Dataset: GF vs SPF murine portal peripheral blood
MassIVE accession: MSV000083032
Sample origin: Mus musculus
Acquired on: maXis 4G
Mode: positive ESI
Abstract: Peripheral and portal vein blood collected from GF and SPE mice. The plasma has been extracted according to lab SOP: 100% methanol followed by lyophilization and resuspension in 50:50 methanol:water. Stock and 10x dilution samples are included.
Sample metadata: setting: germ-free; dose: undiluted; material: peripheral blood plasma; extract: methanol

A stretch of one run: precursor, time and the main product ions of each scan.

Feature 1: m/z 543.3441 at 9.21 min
86.0980 -> I=1302
104.1084 -> I=10000
105.1116 -> I=1201
146.9835 -> I=1151
341.3047 -> I=2673
487.2775 -> I=6343
498.4952 -> I=1760
507.4988 -> I=2522
513.8102 -> I=1726
543.3467 -> I=6987

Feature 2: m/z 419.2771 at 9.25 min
139.0062 -> I=1285
190.0187 -> I=499
207.0027 -> I=637
249.1105 -> I=674
261.1314 -> I=562
315.0832 -> I=549
352.9347 -> I=612
371.1961 -> I=562
417.2497 -> I=587
419.2775 -> I=10000

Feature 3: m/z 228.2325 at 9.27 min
108.0407 -> I=1267
124.0837 -> I=1233
128.9540 -> I=2329
135.0764 -> I=1541
153.0565 -> I=1370
163.9478 -> I=1404
164.9400 -> I=1678
204.9682 -> I=1370
212.1469 -> I=1438
228.2321 -> I=10000

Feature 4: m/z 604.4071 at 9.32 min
89.0603 -> I=1376
133.0891 -> I=1622
205.1054 -> I=1109
233.1915 -> I=1499
277.2157 -> I=2053
334.2023 -> I=1417
481.2541 -> I=1171
559.3810 -> I=2115
573.0723 -> I=1212
604.4081 -> I=10000

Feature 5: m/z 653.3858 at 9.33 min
89.0615 -> I=786
183.0609 -> I=633
184.0728 -> I=786
214.0822 -> I=535
232.1299 -> I=480
484.0330 -> I=535
616.1725 -> I=535
650.4299 -> I=721
651.3976 -> I=775
653.3860 -> I=10000

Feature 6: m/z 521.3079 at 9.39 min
104.1095 -> I=185
125.0042 -> I=250
139.0370 -> I=168
184.0737 -> I=1781
197.0546 -> I=168
253.1672 -> I=178
263.0363 -> I=277
507.4966 -> I=185
507.9322 -> I=185
521.3098 -> I=10000

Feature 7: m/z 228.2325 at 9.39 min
89.0607 -> I=671
130.1208 -> I=671
134.9630 -> I=687
145.9311 -> I=1015
163.9441 -> I=671
186.9594 -> I=835
205.0228 -> I=867
213.1494 -> I=720
217.1286 -> I=1080
228.2325 -> I=10000

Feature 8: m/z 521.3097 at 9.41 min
104.1085 -> I=573
113.0236 -> I=289
184.0731 -> I=2434
277.1499 -> I=331
363.1761 -> I=295
430.8161 -> I=272
469.0741 -> I=272
506.3557 -> I=425
518.3867 -> I=673
521.3077 -> I=10000

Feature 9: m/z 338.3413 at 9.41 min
107.0872 -> I=1185
139.0332 -> I=1791
246.2278 -> I=1185
279.2708 -> I=1212
289.1501 -> I=1212
293.1334 -> I=1157
303.2874 -> I=1185
307.0581 -> I=1350
336.1259 -> I=1130
338.3403 -> I=10000

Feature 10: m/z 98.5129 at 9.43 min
81.9608 -> I=1302
87.0048 -> I=10000
90.9495 -> I=669
96.0103 -> I=1444
97.0088 -> I=1444

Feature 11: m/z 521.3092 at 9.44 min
104.1083 -> I=1827
167.0607 -> I=541
184.0726 -> I=5347
208.0334 -> I=577
442.4929 -> I=589
472.7455 -> I=517
506.3510 -> I=517
518.3701 -> I=2260
519.3736 -> I=1587
521.3091 -> I=10000

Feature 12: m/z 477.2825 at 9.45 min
95.0183 -> I=449
184.0761 -> I=580
187.0281 -> I=402
189.0410 -> I=617
249.1539 -> I=449
398.9623 -> I=477
433.1543 -> I=402
474.3449 -> I=1495
475.3412 -> I=608
477.2822 -> I=10000

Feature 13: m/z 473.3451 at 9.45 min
177.1667 -> I=260
195.1029 -> I=300
275.0648 -> I=333
283.2654 -> I=267
315.1828 -> I=327
340.8743 -> I=253
357.0144 -> I=493
447.0879 -> I=280
470.4071 -> I=420
473.3458 -> I=10000

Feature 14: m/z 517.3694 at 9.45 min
89.0600 -> I=1775
118.0905 -> I=1515
159.0811 -> I=1122
183.0643 -> I=1279
184.0751 -> I=2480
229.0316 -> I=1122
277.2096 -> I=1122
452.8650 -> I=1305
504.3013 -> I=1462
517.3704 -> I=10000

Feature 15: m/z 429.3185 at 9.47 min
121.0653 -> I=495
143.1059 -> I=308
168.0726 -> I=294
177.1201 -> I=247
271.1549 -> I=301
287.2306 -> I=361
365.0162 -> I=254
384.0613 -> I=261
384.6560 -> I=341
429.3186 -> I=10000

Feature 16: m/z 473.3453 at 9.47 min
132.9447 -> I=1312
205.1063 -> I=1097
212.9457 -> I=946
233.1943 -> I=946
242.0409 -> I=925
252.0368 -> I=946
428.2128 -> I=903
437.1695 -> I=882
457.2520 -> I=882
473.3458 -> I=10000

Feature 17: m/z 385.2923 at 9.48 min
109.0653 -> I=573
110.0717 -> I=496
156.0089 -> I=477
181.0501 -> I=1412
199.0605 -> I=477
227.0646 -> I=525
233.0932 -> I=468
355.2191 -> I=544
383.2030 -> I=592
385.2925 -> I=10000

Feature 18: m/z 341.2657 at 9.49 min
81.0738 -> I=1079
123.1167 -> I=826
145.0684 -> I=624
147.0479 -> I=674
150.9100 -> I=692
165.1349 -> I=1046
209.0781 -> I=1366
211.1092 -> I=641
313.8761 -> I=641
341.2680 -> I=10000

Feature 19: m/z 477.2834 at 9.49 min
82.0335 -> I=961
150.9696 -> I=1035
155.0326 -> I=1232
170.9964 -> I=1970
224.1215 -> I=1059
240.9478 -> I=1133
269.1715 -> I=1331
298.9934 -> I=985
407.0022 -> I=1602
477.2852 -> I=10000

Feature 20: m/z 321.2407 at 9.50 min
85.1034 -> I=1155
89.9930 -> I=756
95.0907 -> I=735
195.0422 -> I=778
207.0378 -> I=1113
249.0369 -> I=1135
285.9225 -> I=819
305.2461 -> I=778
317.0020 -> I=840
321.2393 -> I=10000

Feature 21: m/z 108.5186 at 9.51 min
77.9991 -> I=1542
80.9401 -> I=1869
86.0076 -> I=2290
87.0038 -> I=10000
95.0136 -> I=4065
96.0122 -> I=1776
98.0144 -> I=1823
105.0133 -> I=2383

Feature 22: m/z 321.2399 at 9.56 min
121.0231 -> I=969
179.9474 -> I=771
185.1586 -> I=947
230.9383 -> I=661
268.1729 -> I=881
280.9698 -> I=705
299.0579 -> I=727
319.1596 -> I=705
319.2276 -> I=1917
321.2426 -> I=10000

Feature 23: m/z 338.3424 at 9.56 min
81.0717 -> I=3320
95.0856 -> I=2227
137.0960 -> I=2227
137.1324 -> I=2263
149.1343 -> I=3284
156.1729 -> I=1898
162.0300 -> I=1825
174.9134 -> I=1898
321.3068 -> I=2700
338.3405 -> I=10000

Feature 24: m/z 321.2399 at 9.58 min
83.0813 -> I=1367
134.9570 -> I=1111
159.0415 -> I=1453
170.0244 -> I=1196
198.1245 -> I=1510
233.1061 -> I=1624
240.1231 -> I=1538
255.1154 -> I=1054
319.2201 -> I=2537
321.2394 -> I=10000

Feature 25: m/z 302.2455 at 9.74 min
83.0848 -> I=592
125.9894 -> I=682
163.9693 -> I=898
189.0018 -> I=682
227.0641 -> I=592
259.8421 -> I=629
272.2970 -> I=575
285.0974 -> I=700
300.2856 -> I=1311
302.2439 -> I=10000

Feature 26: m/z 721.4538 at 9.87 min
89.0591 -> I=5108
133.0865 -> I=2289
177.1162 -> I=3253
184.0751 -> I=2529
287.1526 -> I=1566
309.2815 -> I=10000
310.2842 -> I=3686
718.4258 -> I=4434
718.9173 -> I=1952
719.4364 -> I=2120

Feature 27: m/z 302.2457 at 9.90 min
85.0980 -> I=1229
121.1023 -> I=1558
179.0036 -> I=1011
225.2302 -> I=1257
247.2358 -> I=1339
272.3001 -> I=2103
279.9224 -> I=1038
282.2756 -> I=1093
300.2897 -> I=10000
302.2420 -> I=8442

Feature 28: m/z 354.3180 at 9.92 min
75.0254 -> I=930
77.0073 -> I=1209
93.0395 -> I=1194
113.0787 -> I=1039
313.2893 -> I=1520
331.3065 -> I=10000
332.3079 -> I=1333
333.2978 -> I=1349
335.2925 -> I=992
354.3175 -> I=5439

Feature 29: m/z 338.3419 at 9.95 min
97.1030 -> I=1780
111.1185 -> I=1489
114.0881 -> I=1456
135.1161 -> I=1748
139.1479 -> I=1489
233.0521 -> I=1748
317.2264 -> I=2007
321.3187 -> I=2427
336.2637 -> I=1619
338.3410 -> I=10000

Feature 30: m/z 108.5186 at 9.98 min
77.0040 -> I=985
77.0214 -> I=1970
77.9987 -> I=1401
86.0066 -> I=5718
87.0051 -> I=10000
95.0121 -> I=2273
96.0141 -> I=2084
97.0087 -> I=1970

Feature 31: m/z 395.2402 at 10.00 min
85.0312 -> I=975
165.0550 -> I=894
184.0749 -> I=1057
197.0838 -> I=854
209.0831 -> I=1179
335.9280 -> I=1077
385.3379 -> I=894
393.2280 -> I=4939
393.2975 -> I=4492
395.2374 -> I=10000

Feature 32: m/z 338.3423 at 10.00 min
80.9496 -> I=1436
83.0867 -> I=2715
97.1005 -> I=2141
109.1028 -> I=1671
197.0822 -> I=1175
212.1992 -> I=1201
218.8664 -> I=1175
271.0923 -> I=1149
321.3121 -> I=2976
338.3411 -> I=10000

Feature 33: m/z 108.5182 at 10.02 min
77.0016 -> I=1053
77.9994 -> I=1217
79.0533 -> I=1053
80.9419 -> I=1644
87.0050 -> I=10000
95.0100 -> I=2269
96.0054 -> I=2566
98.0130 -> I=1250
99.9497 -> I=1578
105.0138 -> I=1644

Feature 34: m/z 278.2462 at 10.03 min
81.0662 -> I=933
142.1261 -> I=933
158.0220 -> I=1025
165.1680 -> I=956
173.1284 -> I=1002
175.1477 -> I=1049
203.0827 -> I=1025
234.8301 -> I=933
259.0335 -> I=933
278.2460 -> I=10000

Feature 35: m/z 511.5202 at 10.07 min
185.0817 -> I=840
202.9308 -> I=876
205.9712 -> I=911
211.0999 -> I=1594
255.1073 -> I=735
255.1274 -> I=911
256.2627 -> I=10000
257.2655 -> I=1628
363.8594 -> I=771
446.8149 -> I=840

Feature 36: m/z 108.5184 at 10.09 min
77.0034 -> I=1610
77.9996 -> I=2146
85.0095 -> I=1073
86.0087 -> I=3950
87.0050 -> I=10000
94.0115 -> I=1024
95.0155 -> I=951
97.0159 -> I=1268
98.0148 -> I=2195
105.0156 -> I=2219

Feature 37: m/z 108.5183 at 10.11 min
82.9961 -> I=1243
86.0070 -> I=1154
87.0044 -> I=10000
95.0136 -> I=2869
96.0100 -> I=7930
97.0330 -> I=1065
99.9478 -> I=740

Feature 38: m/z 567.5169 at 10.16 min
104.1025 -> I=1082
131.0870 -> I=1140
184.0733 -> I=1024
232.0780 -> I=1169
309.2025 -> I=1257
351.2298 -> I=1433
372.9787 -> I=1228
520.8712 -> I=1375
565.3364 -> I=9707
567.5221 -> I=10000

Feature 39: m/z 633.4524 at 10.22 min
89.0616 -> I=1910
103.0779 -> I=2119
191.1217 -> I=1254
235.1585 -> I=1642
304.2643 -> I=3494
305.2485 -> I=1224
311.1908 -> I=1462
353.2683 -> I=2717
607.7010 -> I=1373
633.4557 -> I=10000

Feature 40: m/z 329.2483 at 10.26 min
107.0870 -> I=1113
131.0874 -> I=1520
133.1046 -> I=1221
135.1160 -> I=1343
145.1035 -> I=1099
149.1326 -> I=1113
173.1320 -> I=1208
247.1691 -> I=1560
293.2260 -> I=1262
329.2466 -> I=10000

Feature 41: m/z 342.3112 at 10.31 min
81.0706 -> I=568
83.0873 -> I=439
135.1165 -> I=505
163.1520 -> I=493
184.1672 -> I=584
247.2408 -> I=427
265.2505 -> I=1445
282.2800 -> I=10000
283.2838 -> I=1772
301.2502 -> I=580

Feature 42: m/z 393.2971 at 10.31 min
80.9482 -> I=933
89.0617 -> I=1555
134.0900 -> I=933
137.1289 -> I=889
223.0949 -> I=822
306.0859 -> I=845
352.2793 -> I=1200
363.3238 -> I=1178
368.7882 -> I=1022
393.2968 -> I=10000

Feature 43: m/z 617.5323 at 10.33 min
227.9255 -> I=2164
243.2117 -> I=2251
269.2288 -> I=3071
393.9693 -> I=2427
475.9919 -> I=3362
540.0059 -> I=6055
558.0109 -> I=5439
599.5175 -> I=4824
600.5275 -> I=2603
617.5331 -> I=10000

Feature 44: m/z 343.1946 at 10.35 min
119.0168 -> I=755
131.9310 -> I=1088
191.1831 -> I=876
241.0730 -> I=1465
265.2539 -> I=2462
282.2810 -> I=5347
283.2780 -> I=952
305.2496 -> I=861
341.1573 -> I=1193
343.1979 -> I=10000

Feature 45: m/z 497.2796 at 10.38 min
77.0063 -> I=545
89.0598 -> I=545
133.0800 -> I=670
205.1077 -> I=717
251.0430 -> I=638
265.2640 -> I=903
423.2031 -> I=576
453.2167 -> I=685
494.3647 -> I=576
497.2769 -> I=10000

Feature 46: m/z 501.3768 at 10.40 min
80.9478 -> I=172
123.0424 -> I=297
157.0297 -> I=180
189.1696 -> I=172
319.2046 -> I=188
337.2024 -> I=188
441.2076 -> I=226
498.2867 -> I=557
499.2481 -> I=184
501.3776 -> I=10000

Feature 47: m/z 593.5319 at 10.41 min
135.1164 -> I=806
140.0649 -> I=734
319.1927 -> I=1011
337.2018 -> I=1047
575.5171 -> I=1119
576.5288 -> I=1360
577.5310 -> I=891
591.3093 -> I=1083
591.3806 -> I=806
593.5286 -> I=10000

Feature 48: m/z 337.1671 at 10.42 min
131.0013 -> I=2058
170.9951 -> I=3596
174.9919 -> I=2245
181.0555 -> I=1892
187.0061 -> I=3076
189.0050 -> I=4387
223.0280 -> I=1934
239.0534 -> I=1892
335.1713 -> I=2891
337.1642 -> I=10000

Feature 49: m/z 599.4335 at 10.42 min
221.0839 -> I=321
319.1947 -> I=2825
320.1960 -> I=1037
337.1477 -> I=290
337.2061 -> I=10000
338.2094 -> I=2271
355.2151 -> I=1788
356.2202 -> I=757
596.5290 -> I=347
599.4351 -> I=296

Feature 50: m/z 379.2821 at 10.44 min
241.1143 -> I=958
319.1890 -> I=1005
336.1705 -> I=1589
337.1624 -> I=1613
337.2044 -> I=3599
354.2163 -> I=1589
377.1682 -> I=1052
377.2658 -> I=1449
377.3115 -> I=958
379.2854 -> I=10000

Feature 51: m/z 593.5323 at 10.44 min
103.0756 -> I=869
153.0578 -> I=853
240.1705 -> I=836
341.2496 -> I=1229
359.2622 -> I=836
575.5179 -> I=4099
576.5343 -> I=2754
591.3948 -> I=1344
591.8843 -> I=1311
593.5338 -> I=10000

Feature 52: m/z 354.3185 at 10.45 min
99.0647 -> I=986
113.1298 -> I=787
131.0896 -> I=2046
135.0836 -> I=913
147.0877 -> I=1091
149.1033 -> I=881
313.2890 -> I=3054
331.3022 -> I=10000
332.3048 -> I=2372
354.3219 -> I=5142

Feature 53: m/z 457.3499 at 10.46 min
123.0453 -> I=872
142.0777 -> I=496
155.0182 -> I=508
237.1518 -> I=508
326.3126 -> I=460
337.2089 -> I=823
355.1608 -> I=460
437.4868 -> I=533
444.2149 -> I=484
457.3485 -> I=10000

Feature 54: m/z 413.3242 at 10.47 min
87.0457 -> I=526
134.9931 -> I=526
193.0934 -> I=602
327.0782 -> I=667
337.1692 -> I=1102
369.1241 -> I=910
393.2851 -> I=526
411.0912 -> I=513
411.1722 -> I=1000
413.3253 -> I=10000

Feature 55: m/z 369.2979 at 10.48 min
101.0605 -> I=1801
122.9969 -> I=1017
129.0542 -> I=1194
137.0580 -> I=842
184.0663 -> I=842
201.0469 -> I=939
246.0465 -> I=959
293.9525 -> I=822
325.8794 -> I=822
369.2983 -> I=10000

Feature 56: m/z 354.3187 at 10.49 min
77.0069 -> I=1569
97.1035 -> I=884
99.0646 -> I=2043
131.0894 -> I=1046
147.0823 -> I=865
313.2936 -> I=2871
314.2960 -> I=894
331.3017 -> I=10000
332.3084 -> I=2642
354.3164 -> I=3831

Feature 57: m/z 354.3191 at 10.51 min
75.0257 -> I=1957
77.0052 -> I=3186
117.0743 -> I=2578
295.2762 -> I=1538
313.2894 -> I=5088
314.2960 -> I=1350
331.3026 -> I=10000
332.3073 -> I=4331
349.3135 -> I=2240
354.3197 -> I=5801

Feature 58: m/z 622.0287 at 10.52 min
210.9184 -> I=313
274.9306 -> I=268
290.9268 -> I=300
309.2781 -> I=345
331.9542 -> I=220
455.9821 -> I=292
477.9828 -> I=246
540.0080 -> I=540
558.0257 -> I=251
622.0298 -> I=10000

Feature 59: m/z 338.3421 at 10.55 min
97.1025 -> I=2605
109.1000 -> I=1724
153.1223 -> I=1686
179.1769 -> I=1915
199.0046 -> I=1801
265.2585 -> I=1840
282.2821 -> I=2452
303.3096 -> I=2413
321.3170 -> I=1877
338.3411 -> I=10000

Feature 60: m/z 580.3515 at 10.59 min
85.0655 -> I=1078
101.0637 -> I=1147
130.0618 -> I=963
177.1069 -> I=963
230.1087 -> I=986
293.1734 -> I=963
309.2840 -> I=1675
377.1799 -> I=986
461.2313 -> I=1055
580.3488 -> I=10000

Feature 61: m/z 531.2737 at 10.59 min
119.0863 -> I=10000
120.0860 -> I=686
133.0637 -> I=1070
263.1393 -> I=1186
269.1411 -> I=512
307.1165 -> I=790
309.2782 -> I=930
363.1753 -> I=686
388.2858 -> I=512
446.7981 -> I=593

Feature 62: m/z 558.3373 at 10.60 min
87.0462 -> I=913
123.0784 -> I=627
209.0202 -> I=640
309.2775 -> I=1608
411.3428 -> I=695
442.8072 -> I=668
548.3449 -> I=654
555.2674 -> I=2017
555.5880 -> I=627
558.3375 -> I=10000

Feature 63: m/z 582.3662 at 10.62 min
207.9378 -> I=432
309.2767 -> I=1655
312.8472 -> I=401
384.9403 -> I=391
391.1995 -> I=432
401.8644 -> I=452
410.1475 -> I=391
530.8833 -> I=483
580.8428 -> I=720
582.3641 -> I=10000

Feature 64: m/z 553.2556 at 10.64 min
131.0015 -> I=2051
413.2053 -> I=1632
415.0654 -> I=2051
526.9777 -> I=3389
527.9928 -> I=10000
528.4949 -> I=2468
531.1357 -> I=2008
536.9951 -> I=3096
537.4962 -> I=2844
553.2577 -> I=8828

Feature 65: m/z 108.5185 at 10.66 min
77.9991 -> I=2507
80.9319 -> I=740
86.0049 -> I=1029
87.0046 -> I=10000
96.0106 -> I=7651
98.0137 -> I=2058
99.9513 -> I=804

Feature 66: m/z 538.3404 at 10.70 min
236.1297 -> I=1036
289.9622 -> I=972
309.2823 -> I=3616
310.2786 -> I=1438
498.4924 -> I=1438
519.4252 -> I=1015
535.2775 -> I=1205
536.3159 -> I=3340
536.8236 -> I=1479
538.3409 -> I=10000

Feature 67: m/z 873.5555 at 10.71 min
75.0463 -> I=250
102.0565 -> I=164
177.1134 -> I=150
184.0718 -> I=576
187.1341 -> I=147
393.2918 -> I=182
810.9993 -> I=150
853.5793 -> I=182
856.9996 -> I=164
873.5571 -> I=10000

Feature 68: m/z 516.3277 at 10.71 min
123.0826 -> I=275
133.0863 -> I=275
179.1085 -> I=358
309.2873 -> I=383
329.1286 -> I=313
421.4817 -> I=313
480.2659 -> I=370
513.8351 -> I=294
514.3066 -> I=875
516.3260 -> I=10000

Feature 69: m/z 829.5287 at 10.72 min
86.0958 -> I=280
124.9994 -> I=615
144.1105 -> I=275
146.9904 -> I=275
184.0736 -> I=3103
257.2074 -> I=292
547.2832 -> I=280
634.3802 -> I=286
827.5919 -> I=280
829.5265 -> I=10000

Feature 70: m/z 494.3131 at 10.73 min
161.0961 -> I=426
213.8867 -> I=436
277.1781 -> I=436
293.0938 -> I=447
305.1360 -> I=508
309.2787 -> I=487
419.2264 -> I=487
482.3960 -> I=426
491.3510 -> I=447
494.3158 -> I=10000

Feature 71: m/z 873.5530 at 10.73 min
89.0622 -> I=754
184.0772 -> I=2520
190.0377 -> I=698
242.9833 -> I=735
277.0369 -> I=717
292.0391 -> I=680
353.1998 -> I=735
521.8123 -> I=680
869.5805 -> I=1048
873.5582 -> I=10000

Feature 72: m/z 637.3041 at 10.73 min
147.1163 -> I=1453
337.0221 -> I=3481
393.0850 -> I=3870
394.0927 -> I=878
525.1780 -> I=2404
526.1821 -> I=1089
581.2410 -> I=7388
582.2446 -> I=1300
583.2474 -> I=724
637.3024 -> I=10000

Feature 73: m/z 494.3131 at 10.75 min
89.0636 -> I=1138
205.1304 -> I=1376
225.0791 -> I=1085
237.1126 -> I=1005
239.0620 -> I=952
309.2792 -> I=3147
325.1669 -> I=1058
440.6954 -> I=1296
492.2952 -> I=1825
494.3146 -> I=10000

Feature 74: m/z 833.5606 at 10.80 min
87.0447 -> I=198
184.0739 -> I=1171
203.1207 -> I=157
310.2810 -> I=202
551.2985 -> I=205
829.5024 -> I=262
829.5644 -> I=179
830.5421 -> I=154
831.5514 -> I=176
833.5595 -> I=10000

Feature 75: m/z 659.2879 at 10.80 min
101.0591 -> I=1395
121.0612 -> I=1221
123.0433 -> I=3052
184.0736 -> I=1919
213.1500 -> I=1541
235.0932 -> I=1309
445.6917 -> I=1541
490.3675 -> I=1337
498.1509 -> I=1715
659.2879 -> I=10000

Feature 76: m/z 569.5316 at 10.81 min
117.0368 -> I=540
184.0721 -> I=277
237.1862 -> I=313
239.2365 -> I=313
299.2386 -> I=295
317.2474 -> I=422
331.3084 -> I=635
551.5165 -> I=803
566.3381 -> I=690
569.5342 -> I=10000

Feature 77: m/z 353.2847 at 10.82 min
97.1028 -> I=1197
113.0786 -> I=1047
117.0730 -> I=2157
131.0884 -> I=985
230.1423 -> I=960
313.2951 -> I=3528
331.3029 -> I=10000
332.3064 -> I=1359
349.3120 -> I=1210
351.1852 -> I=1135

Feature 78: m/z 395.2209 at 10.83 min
189.0055 -> I=3701
331.1783 -> I=7344
347.1858 -> I=2842
349.1908 -> I=10000
353.2845 -> I=4397
367.2004 -> I=10000
368.2008 -> I=2903
369.1967 -> I=3027
370.1968 -> I=2903
393.2971 -> I=8301

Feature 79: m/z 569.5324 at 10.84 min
99.0629 -> I=294
117.0374 -> I=334
117.0747 -> I=191
239.2402 -> I=189
313.2936 -> I=211
317.2503 -> I=419
331.3015 -> I=254
551.5267 -> I=384
567.3010 -> I=173
569.5322 -> I=10000

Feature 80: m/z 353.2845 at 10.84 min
99.0615 -> I=1605
100.0648 -> I=1317
117.0762 -> I=1267
131.0898 -> I=1722
313.2947 -> I=4883
331.3018 -> I=10000
332.3033 -> I=1368
349.3156 -> I=2651
351.2715 -> I=1250
353.2798 -> I=3564

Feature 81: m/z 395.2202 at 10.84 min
174.9910 -> I=2893
184.0740 -> I=2549
331.1810 -> I=4387
347.1861 -> I=2671
349.1871 -> I=7109
351.1830 -> I=2720
367.2018 -> I=8750
369.1914 -> I=2893
372.2047 -> I=5859
393.2958 -> I=10000

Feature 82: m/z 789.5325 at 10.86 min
125.0006 -> I=675
184.0736 -> I=10000
185.0777 -> I=647
785.4773 -> I=492
785.8244 -> I=281
786.4629 -> I=431
786.5055 -> I=638
787.5238 -> I=455
787.6710 -> I=1486
789.5329 -> I=5972

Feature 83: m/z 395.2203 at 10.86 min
128.0001 -> I=1810
172.9914 -> I=3176
173.0094 -> I=2314
223.0878 -> I=1840
227.0548 -> I=1661
264.2701 -> I=2018
349.1874 -> I=2433
367.1977 -> I=3206
393.2165 -> I=1632
393.2977 -> I=10000

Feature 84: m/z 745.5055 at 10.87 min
80.9486 -> I=173
184.0765 -> I=532
204.0940 -> I=272
403.2004 -> I=173
436.0690 -> I=176
446.7723 -> I=261
632.6265 -> I=257
742.4466 -> I=800
743.4870 -> I=217
745.5077 -> I=10000

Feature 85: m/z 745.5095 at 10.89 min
85.0668 -> I=530
91.0086 -> I=557
184.0743 -> I=2310
285.1251 -> I=652
398.2318 -> I=516
475.1318 -> I=516
711.2801 -> I=584
742.4607 -> I=1019
743.4626 -> I=1019
745.5054 -> I=10000

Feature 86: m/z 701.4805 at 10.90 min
154.1079 -> I=530
177.1141 -> I=451
184.0714 -> I=481
233.1421 -> I=432
394.2267 -> I=422
570.9857 -> I=402
659.2855 -> I=442
698.4126 -> I=1334
699.3754 -> I=500
701.4792 -> I=10000

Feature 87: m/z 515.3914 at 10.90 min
175.1186 -> I=1421
262.8752 -> I=1371
337.1713 -> I=1117
396.9606 -> I=1320
459.3551 -> I=1168
480.2997 -> I=1142
482.7720 -> I=1320
483.2575 -> I=1270
513.2733 -> I=1700
515.3931 -> I=10000

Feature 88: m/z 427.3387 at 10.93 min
80.9499 -> I=314
95.0852 -> I=383
99.0437 -> I=322
125.0666 -> I=345
166.0867 -> I=368
166.1202 -> I=352
191.0838 -> I=314
211.0916 -> I=345
264.2694 -> I=345
427.3392 -> I=10000

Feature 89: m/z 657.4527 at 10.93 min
95.0499 -> I=537
173.0649 -> I=537
207.1294 -> I=514
233.8156 -> I=503
515.9593 -> I=526
616.1759 -> I=766
654.3782 -> I=1188
654.4293 -> I=834
655.0861 -> I=549
657.4547 -> I=10000

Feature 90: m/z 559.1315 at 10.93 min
103.0764 -> I=401
209.9561 -> I=363
225.0567 -> I=727
227.0398 -> I=659
269.9960 -> I=371
299.0597 -> I=500
356.0468 -> I=378
399.3188 -> I=378
435.3394 -> I=371
559.1318 -> I=10000

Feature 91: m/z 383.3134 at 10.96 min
137.0602 -> I=1136
185.0715 -> I=1237
204.0747 -> I=1061
235.1282 -> I=1237
264.2679 -> I=1793
267.1318 -> I=1061
310.0769 -> I=1136
312.1096 -> I=1288
315.1573 -> I=1061
383.3119 -> I=10000

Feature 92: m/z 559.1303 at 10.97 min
207.0320 -> I=164
225.0605 -> I=371
227.0493 -> I=246
299.0641 -> I=164
355.0637 -> I=204
357.0605 -> I=432
371.0954 -> I=185
373.0983 -> I=681
374.0982 -> I=298
559.1306 -> I=10000

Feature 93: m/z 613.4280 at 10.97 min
151.9807 -> I=657
227.0902 -> I=598
239.1202 -> I=657
275.1290 -> I=701
317.1628 -> I=745
596.5591 -> I=789
599.2053 -> I=642
610.3643 -> I=2423
611.3634 -> I=1752
613.4313 -> I=10000

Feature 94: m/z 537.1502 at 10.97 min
223.0625 -> I=8442
225.0467 -> I=4270
266.9989 -> I=2448
281.0523 -> I=3074
285.0072 -> I=3208
299.0614 -> I=4612
355.0684 -> I=10000
357.0721 -> I=5674
371.1000 -> I=7476
373.0988 -> I=2903

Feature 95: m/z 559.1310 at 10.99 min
209.0739 -> I=1097
211.1094 -> I=1301
270.1604 -> I=1057
279.2332 -> I=874
287.0010 -> I=1483
333.1930 -> I=1158
357.0802 -> I=1077
373.1141 -> I=1342
384.6969 -> I=955
559.1290 -> I=10000

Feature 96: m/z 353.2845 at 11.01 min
75.0273 -> I=661
77.0050 -> I=1893
113.0793 -> I=1423
131.0896 -> I=1194
147.0813 -> I=762
230.1442 -> I=724
313.2927 -> I=2020
331.3029 -> I=10000
332.3075 -> I=2693
353.2831 -> I=2288

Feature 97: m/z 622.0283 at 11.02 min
227.9252 -> I=344
245.9354 -> I=299
269.9379 -> I=332
331.9513 -> I=304
355.1935 -> I=436
413.9885 -> I=363
477.9955 -> I=380
540.0061 -> I=1151
558.0037 -> I=288
622.0274 -> I=10000

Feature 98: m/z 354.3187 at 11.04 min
75.0283 -> I=1292
77.0075 -> I=1719
103.0590 -> I=1318
113.0785 -> I=1589
131.0885 -> I=2351
147.0854 -> I=1511
313.2944 -> I=3140
331.3029 -> I=10000
332.3028 -> I=2300
354.3199 -> I=6436

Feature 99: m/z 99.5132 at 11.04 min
79.0017 -> I=2072
87.0050 -> I=1068
88.0039 -> I=3367
89.0062 -> I=1521
96.0090 -> I=1489
97.0100 -> I=10000
97.9579 -> I=1423
98.0038 -> I=3689

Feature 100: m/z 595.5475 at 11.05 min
97.1009 -> I=886
123.0434 -> I=1697
195.0991 -> I=1186
331.2962 -> I=1337
409.1476 -> I=781
438.3108 -> I=811
449.0067 -> I=781
577.5312 -> I=1997
593.3620 -> I=1096
595.5452 -> I=10000
